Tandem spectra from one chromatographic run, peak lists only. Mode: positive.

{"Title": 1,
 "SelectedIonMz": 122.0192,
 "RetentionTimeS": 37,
 "peaks": [[122.0193, 100], [120.0236, 2], [116.9662, 8], [105.0699, 1], [104.0088, 2], [103.9556, 1], [99.0033, 5], [97.0077, 36], [94.0650, 2], [80.9304, 1], [78.9972, 4]]}

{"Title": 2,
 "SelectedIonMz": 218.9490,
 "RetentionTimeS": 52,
 "peaks": [[200.9730, 27], [190.9888, 100], [172.9780, 8], [162.9940, 30], [153.0095, 10], [144.9840, 2], [134.9989, 30], [116.9884, 8], [84.9598, 8]]}

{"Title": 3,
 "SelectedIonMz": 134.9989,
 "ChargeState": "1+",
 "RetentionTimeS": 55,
 "peaks": [[134.9990, 100], [131.0189, 4], [125.0117, 4], [119.0398, 1], [116.9884, 4], [114.1359, 1], [107.0490, 1], [107.0010, 18], [105.0034, 2], [88.9905, 3], [84.0443, 1], [70.9799, 1]]}

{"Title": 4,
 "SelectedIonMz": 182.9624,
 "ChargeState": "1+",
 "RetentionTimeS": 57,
 "peaks": [[172.9781, 8], [162.9939, 91], [153.0096, 52], [144.9832, 6], [134.9989, 100], [116.9883, 12], [105.0033, 3], [86.9928, 3]]}

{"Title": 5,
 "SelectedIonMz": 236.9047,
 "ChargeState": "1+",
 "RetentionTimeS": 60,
 "peaks": [[161.2671, 3], [122.9246, 100], [121.3923, 2], [84.9600, 11]]}

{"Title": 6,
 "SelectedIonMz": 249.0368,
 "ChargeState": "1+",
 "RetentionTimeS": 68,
 "peaks": [[249.0369, 100], [211.8894, 3], [189.0246, 4], [173.0290, 9], [161.0301, 5], [159.0142, 4], [155.0194, 13], [147.0141, 17], [143.0196, 4], [135.9062, 3], [131.0193, 5], [129.0036, 12], [119.0190, 5], [74.0605, 3]]}

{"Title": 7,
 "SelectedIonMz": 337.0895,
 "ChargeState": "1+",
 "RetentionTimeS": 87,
 "peaks": [[337.0885, 100], [319.0076, 16], [275.0174, 17], [257.9922, 3], [257.0052, 3], [245.0082, 2], [229.0358, 3], [229.0133, 3], [221.9901, 4], [217.0375, 6], [208.0116, 2], [203.9804, 2], [178.0013, 7], [177.9650, 2], [175.9852, 6], [163.9852, 12], [159.9904, 7], [157.9745, 3], [145.9753, 2], [117.9801, 6], [116.9848, 3], [116.0011, 2]]}

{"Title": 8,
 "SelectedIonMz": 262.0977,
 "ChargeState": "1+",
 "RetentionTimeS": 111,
 "peaks": [[262.0979, 100], [244.0510, 13]]}

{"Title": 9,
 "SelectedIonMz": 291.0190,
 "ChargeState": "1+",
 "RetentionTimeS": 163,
 "peaks": [[291.0198, 18], [273.0093, 32], [254.9982, 7], [247.0312, 5], [245.0151, 4], [229.0195, 66], [227.0045, 8], [219.0349, 18], [211.0091, 8], [208.9975, 9], [203.0402, 8], [201.0244, 41], [193.0196, 14], [193.0022, 5], [190.9864, 5], [185.0296, 17], [183.0139, 12], [175.0453, 25], [175.0090, 12], [173.0296, 61], [167.0192, 5], [165.0076, 4], [162.9919, 4], [157.0348, 85], [155.0192, 8], [149.0298, 16], [147.0503, 18], [147.0138, 32], [146.9968, 6], [131.0190, 59], [129.0397, 26], [121.0346, 47], [119.0018, 3], [113.0085, 4], [103.0241, 100], [85.0134, 8]]}

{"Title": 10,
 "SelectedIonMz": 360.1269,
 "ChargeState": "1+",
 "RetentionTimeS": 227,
 "peaks": [[360.1269, 93], [198.0738, 100], [180.0634, 3], [152.0683, 36]]}

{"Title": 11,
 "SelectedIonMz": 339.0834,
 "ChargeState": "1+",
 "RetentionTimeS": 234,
 "peaks": [[339.0817, 100], [303.1046, 40], [303.0517, 1], [291.0487, 1], [285.0946, 4], [279.0495, 1], [273.0940, 1], [261.0391, 3], [245.0627, 4], [231.0294, 4], [215.0342, 1], [203.0340, 38], [163.0391, 23], [147.0439, 3], [145.0287, 1], [135.0439, 2]]}

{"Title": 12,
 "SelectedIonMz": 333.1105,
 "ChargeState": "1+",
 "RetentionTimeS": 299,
 "peaks": [[333.1151, 49], [304.0809, 71], [286.0705, 15], [268.0608, 3], [256.0601, 2], [240.0663, 5], [230.0449, 100], [215.1031, 3], [214.0499, 12], [212.0708, 4], [203.0553, 3], [186.0550, 12], [185.0456, 4], [184.0757, 2], [184.0394, 16], [171.0627, 7], [156.0442, 3], [128.0706, 5], [70.0654, 2]]}

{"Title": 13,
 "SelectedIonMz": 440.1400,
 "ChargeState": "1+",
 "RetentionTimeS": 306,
 "peaks": [[440.1403, 100], [377.0722, 21], [359.0631, 39], [322.1796, 6], [315.0679, 9]]}

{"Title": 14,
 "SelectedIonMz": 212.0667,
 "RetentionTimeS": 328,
 "peaks": [[205.0022, 5], [202.9864, 17], [189.0051, 24], [184.9758, 9], [179.9998, 13], [177.0069, 24], [167.9998, 13], [166.0024, 33], [162.9915, 7], [161.0123, 10], [158.9959, 27], [156.9971, 67], [153.0127, 14], [147.9915, 7], [146.0047, 5], [144.9971, 11], [144.9808, 6], [144.0075, 37], [143.0106, 45], [143.0013, 7], [140.9860, 4], [134.0048, 37], [133.0173, 5], [132.0075, 6], [131.0178, 7], [124.9995, 12], [124.9909, 4], [120.0074, 42], [115.0068, 9], [111.0021, 100], [107.0178, 6], [101.9968, 25], [98.0125, 46], [89.0072, 19], [87.0078, 9], [84.9598, 4]]}

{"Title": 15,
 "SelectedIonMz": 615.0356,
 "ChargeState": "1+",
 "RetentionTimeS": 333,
 "peaks": [[423.0084, 44], [404.9979, 51], [386.9872, 5], [361.0078, 9], [342.9977, 4], [337.0079, 4], [335.0279, 3], [318.9973, 4], [317.0180, 13], [299.0072, 4], [273.0281, 4], [267.0021, 25], [255.0182, 4], [248.9918, 28], [230.9814, 3], [229.0385, 5], [223.0127, 31], [205.0021, 51], [186.9914, 27], [179.0228, 12], [177.0072, 10], [163.0279, 4], [162.9915, 12], [161.0123, 100], [158.9964, 6], [144.9807, 5], [143.0016, 50], [134.9965, 19], [133.0174, 4], [124.9910, 9], [116.9860, 12], [115.0065, 4], [102.9702, 4], [100.9912, 3], [98.9754, 9], [84.9598, 20]]}

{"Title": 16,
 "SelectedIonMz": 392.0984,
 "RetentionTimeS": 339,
 "peaks": [[392.0987, 57], [230.0459, 100], [217.9712, 2], [189.9763, 2], [184.0404, 26], [149.0235, 7], [147.9659, 2], [141.0005, 4]]}

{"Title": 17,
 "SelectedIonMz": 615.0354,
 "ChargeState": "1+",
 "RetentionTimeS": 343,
 "peaks": [[423.0084, 41], [404.9980, 46], [386.9875, 5], [361.0079, 8], [342.9980, 4], [337.0068, 5], [335.0276, 3], [318.9966, 4], [317.0179, 14], [299.0067, 3], [273.0280, 4], [267.0020, 26], [255.0173, 4], [248.9918, 30], [230.9814, 3], [229.0381, 5], [223.0127, 34], [211.0279, 4], [205.0020, 50], [186.9915, 25], [179.0228, 12], [177.0071, 9], [163.0279, 5], [162.9915, 12], [161.0122, 100], [158.9967, 4], [144.9807, 5], [143.0016, 46], [134.9965, 19], [133.0172, 4], [124.9908, 7], [120.9808, 3], [116.9859, 13], [102.9701, 4], [98.9752, 7], [84.9598, 18]]}

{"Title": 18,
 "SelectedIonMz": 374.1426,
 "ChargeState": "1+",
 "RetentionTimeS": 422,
 "peaks": [[374.1426, 93], [212.0895, 100], [166.0840, 64]]}

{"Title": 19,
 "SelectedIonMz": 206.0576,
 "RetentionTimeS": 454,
 "peaks": [[206.0578, 5], [197.0521, 4], [189.0741, 100], [188.0708, 13], [188.0471, 3], [171.0636, 8], [160.0954, 10], [159.0917, 2], [147.0636, 90], [146.0601, 38], [145.0844, 19], [144.0812, 5], [143.0683, 2], [133.0842, 8], [132.0810, 3], [119.0686, 19], [118.0653, 14], [110.0600, 3]]}

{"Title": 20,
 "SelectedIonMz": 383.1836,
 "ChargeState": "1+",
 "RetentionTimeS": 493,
 "peaks": [[347.1608, 3], [325.1259, 25], [221.0787, 10], [182.0814, 79], [164.0708, 100], [136.0758, 27], [126.0550, 3], [110.0602, 5], [82.0653, 2]]}

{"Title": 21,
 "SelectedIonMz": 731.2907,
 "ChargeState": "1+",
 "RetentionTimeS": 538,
 "peaks": [[731.2885, 21], [699.2641, 8], [574.2167, 82], [560.1989, 2], [542.1901, 100], [528.1738, 4], [527.1682, 2], [516.2110, 22], [514.1950, 16], [498.2003, 12], [484.1835, 7], [483.1766, 6], [470.2083, 5], [466.1742, 2], [455.1815, 5], [389.1117, 8], [380.1345, 3], [377.0787, 11], [376.1028, 4], [367.1288, 6], [361.1191, 4], [361.0772, 3], [358.1150, 3], [351.1326, 3], [345.1215, 5], [339.1347, 12], [335.1020, 3], [333.1213, 2], [331.1055, 5], [330.0985, 2], [317.0907, 6], [218.0779, 3], [188.0680, 3], [179.0557, 4]]}

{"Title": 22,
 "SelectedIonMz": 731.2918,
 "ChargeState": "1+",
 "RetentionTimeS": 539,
 "peaks": [[731.2896, 23], [699.2660, 10], [574.2169, 81], [548.1631, 8], [542.1898, 100], [528.1713, 6], [516.2114, 25], [514.1956, 15], [499.1714, 2], [498.2013, 13], [484.1852, 5], [483.1761, 8], [470.2048, 6], [455.1822, 6], [423.0690, 3], [389.1114, 9], [380.1349, 7], [379.1266, 4], [377.0830, 30], [376.1040, 4], [367.1297, 6], [361.0781, 5], [358.1136, 6], [351.1314, 4], [345.1200, 5], [339.1341, 8], [333.1211, 3], [331.1061, 4], [317.0901, 5], [260.0918, 3], [188.0690, 3], [179.0553, 6], [163.0753, 3], [163.0393, 3], [137.0599, 5], [131.0493, 3]]}

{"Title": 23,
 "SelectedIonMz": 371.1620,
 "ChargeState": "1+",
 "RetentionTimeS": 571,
 "peaks": [[371.1570, 3], [218.0815, 100], [190.0499, 58], [187.0755, 2], [175.0755, 3], [172.0394, 62], [167.0704, 9], [166.0862, 2], [162.0550, 5], [148.0392, 3], [144.0445, 8], [138.0912, 2], [136.0760, 2], [122.0602, 2], [116.0494, 3], [110.0964, 2]]}

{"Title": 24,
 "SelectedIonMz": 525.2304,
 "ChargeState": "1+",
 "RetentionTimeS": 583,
 "peaks": [[525.2244, 91], [507.2193, 17], [481.2452, 19], [463.2268, 3], [447.3432, 2], [439.2336, 3], [289.0528, 100], [287.0371, 16], [277.1772, 5], [259.2061, 7], [259.1665, 7], [245.0633, 14], [243.0487, 2], [227.0529, 3], [203.0530, 4], [181.1221, 3], [175.1483, 4], [159.1174, 3], [147.1169, 4], [145.1031, 4], [133.1031, 3], [131.0875, 2], [127.0409, 4], [121.1030, 5], [119.0875, 5], [109.1031, 3], [107.0873, 4], [105.0717, 4], [99.0822, 4], [97.0302, 3], [95.0873, 3], [93.0716, 3], [85.0666, 3], [85.0301, 4], [81.0716, 4], [81.0353, 2]]}

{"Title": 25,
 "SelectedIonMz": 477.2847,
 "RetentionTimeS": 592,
 "peaks": [[477.2805, 100], [459.2756, 71], [447.3463, 27], [441.2634, 61], [385.2379, 38], [367.2267, 52], [349.2147, 30], [290.2109, 35], [272.2005, 23], [183.1166, 25], [171.1168, 30], [169.1012, 32], [163.1121, 22], [159.1170, 27], [157.1013, 33], [155.0855, 26], [147.1171, 23], [146.0606, 23], [145.1014, 33], [143.0858, 37], [135.1170, 28], [133.1011, 35], [131.0856, 40], [129.0700, 30], [121.1014, 32], [119.0855, 39], [117.0701, 29], [109.1014, 29], [107.0857, 41], [105.0700, 38], [95.0856, 38], [93.0699, 46], [91.0543, 45], [81.0700, 65], [81.0338, 26], [79.0544, 35]]}

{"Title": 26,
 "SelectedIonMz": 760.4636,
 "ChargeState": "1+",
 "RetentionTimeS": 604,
 "peaks": [[760.4648, 100], [482.2375, 3], [264.1594, 78], [220.1334, 5], [202.1228, 18], [174.1284, 2], [163.0990, 3], [163.0390, 4], [162.0916, 7], [120.0445, 3], [118.0651, 8], [92.0496, 2]]}

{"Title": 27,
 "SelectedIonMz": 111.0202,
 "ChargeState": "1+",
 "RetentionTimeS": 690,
 "peaks": [[106.0149, 3], [97.0096, 59], [89.0020, 3], [88.0043, 100], [87.0042, 6]]}

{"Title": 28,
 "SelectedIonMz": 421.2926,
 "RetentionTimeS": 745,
 "peaks": [[421.2930, 100], [351.2152, 1], [323.2191, 1], [321.1436, 24], [221.0554, 8], [203.0444, 4], [146.9819, 28], [141.0889, 2]]}

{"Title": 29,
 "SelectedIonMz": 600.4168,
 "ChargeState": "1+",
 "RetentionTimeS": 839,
 "peaks": [[600.4128, 35], [520.3549, 36], [352.2401, 73], [303.1952, 50], [255.1742, 46], [233.1540, 48], [221.1534, 100], [209.1329, 34], [203.1431, 36], [197.1325, 41], [195.1168, 36], [185.1325, 35], [183.1168, 45], [175.1119, 30], [171.1169, 57], [169.1014, 39], [165.0911, 55], [161.0961, 32], [159.1170, 63], [157.1013, 99], [147.0805, 46], [145.1012, 96], [143.0856, 65], [135.0805, 35], [133.1012, 62], [131.0855, 50], [123.0805, 39], [121.1012, 75], [119.0856, 96], [109.1013, 34], [107.0856, 75], [105.0699, 94], [95.0856, 44], [93.0699, 75], [91.0543, 47], [81.0701, 38]]}

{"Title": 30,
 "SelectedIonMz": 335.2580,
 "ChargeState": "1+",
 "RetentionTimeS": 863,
 "peaks": [[335.2610, 100], [173.1330, 5], [161.1330, 4], [159.1169, 15], [149.1329, 7], [147.1168, 7], [145.1013, 5], [137.9612, 4], [135.1166, 14], [133.1014, 17], [131.0858, 13], [124.9736, 3], [123.1168, 7], [123.0806, 4], [121.1014, 23], [119.0857, 15], [117.0702, 4], [109.1012, 27], [107.0857, 20], [105.0701, 19], [97.1012, 3], [95.0856, 63], [95.0498, 4], [93.0701, 44], [91.0544, 21], [83.0859, 5], [81.0702, 73], [79.0545, 43], [75.0574, 3]]}

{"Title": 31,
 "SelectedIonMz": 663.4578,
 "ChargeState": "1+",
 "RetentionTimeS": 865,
 "peaks": [[607.3925, 54], [551.3291, 84], [495.2664, 100], [447.3493, 3], [439.2038, 65], [383.1415, 47], [329.1730, 5], [327.0782, 86], [251.0475, 8], [227.1287, 2], [147.1174, 4], [105.0699, 2], [91.0544, 4]]}

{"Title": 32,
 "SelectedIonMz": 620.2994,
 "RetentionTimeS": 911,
 "peaks": [[620.2997, 100], [605.2751, 4], [588.2729, 11], [561.2867, 39], [560.2771, 4], [545.2544, 4], [535.3019, 1], [533.2499, 6], [519.2354, 22], [501.2282, 1], [487.2547, 2], [474.2401, 3], [473.2351, 6], [461.2326, 9], [460.2238, 13], [459.2177, 45], [446.2095, 1], [445.2032, 4], [433.2385, 6], [431.1858, 2]]}

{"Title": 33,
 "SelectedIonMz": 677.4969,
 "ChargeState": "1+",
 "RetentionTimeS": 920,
 "peaks": [[677.4974, 100], [556.8517, 2], [458.9521, 2], [437.3873, 2], [421.2581, 10], [380.3325, 2], [365.2310, 17], [361.0596, 2], [285.1388, 2], [284.9659, 2], [134.0534, 2], [125.0378, 2], [124.8506, 2]]}

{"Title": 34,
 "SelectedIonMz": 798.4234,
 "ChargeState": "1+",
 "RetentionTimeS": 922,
 "peaks": [[338.2778, 2], [178.1229, 100], [119.0492, 28], [91.0544, 10]]}

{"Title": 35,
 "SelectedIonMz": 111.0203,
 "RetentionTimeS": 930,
 "peaks": [[106.0149, 2], [97.0096, 54], [89.0019, 3], [88.0044, 100], [87.0042, 3], [78.9990, 2]]}

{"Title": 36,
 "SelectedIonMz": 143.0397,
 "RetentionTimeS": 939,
 "peaks": [[138.0342, 4], [120.0237, 100], [118.9674, 4], [116.9720, 2], [102.0130, 5], [101.0710, 2], [97.0077, 44], [88.0233, 16], [84.9598, 4], [79.0181, 25], [78.9973, 6], [70.0128, 4]]}

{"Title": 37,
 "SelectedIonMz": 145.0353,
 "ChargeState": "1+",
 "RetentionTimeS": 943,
 "peaks": [[145.0354, 4], [127.0390, 3], [122.0193, 100], [121.9663, 34], [103.9555, 3], [100.0758, 2], [99.0441, 11], [97.0077, 16], [78.9973, 2], [71.0495, 3]]}

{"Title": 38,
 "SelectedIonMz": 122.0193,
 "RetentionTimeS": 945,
 "peaks": [[122.0194, 100], [120.0238, 2], [116.9663, 5], [104.0087, 2], [99.0033, 4], [98.9417, 2], [97.0283, 3], [97.0077, 39], [88.0233, 40], [80.9314, 3], [79.0181, 82], [78.9974, 5], [70.0129, 10]]}

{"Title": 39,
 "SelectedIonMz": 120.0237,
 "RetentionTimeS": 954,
 "peaks": [[120.0237, 97], [103.0542, 3], [102.0915, 19], [102.0131, 6], [97.0077, 100], [96.9413, 3], [78.9973, 13], [78.9309, 3]]}

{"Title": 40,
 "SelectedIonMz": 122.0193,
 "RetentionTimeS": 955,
 "peaks": [[122.0194, 100], [120.0238, 2], [116.9663, 5], [105.0700, 1], [104.0084, 2], [100.0243, 1], [99.0033, 5], [98.9419, 2], [97.0077, 36], [95.0493, 1], [94.0651, 1], [88.0233, 10], [80.9315, 2], [79.0181, 17], [78.9973, 5], [70.0129, 2]]}

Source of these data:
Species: Solanum lycopersicum
Acquired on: Q Exactive
Study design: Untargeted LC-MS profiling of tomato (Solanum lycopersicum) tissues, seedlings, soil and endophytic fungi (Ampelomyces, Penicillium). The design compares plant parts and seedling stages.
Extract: methanol-water (1:1)
Method: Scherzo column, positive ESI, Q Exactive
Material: Seedling
Time: 2 days post planting
Project: Tomato Endophyte Positive Mode
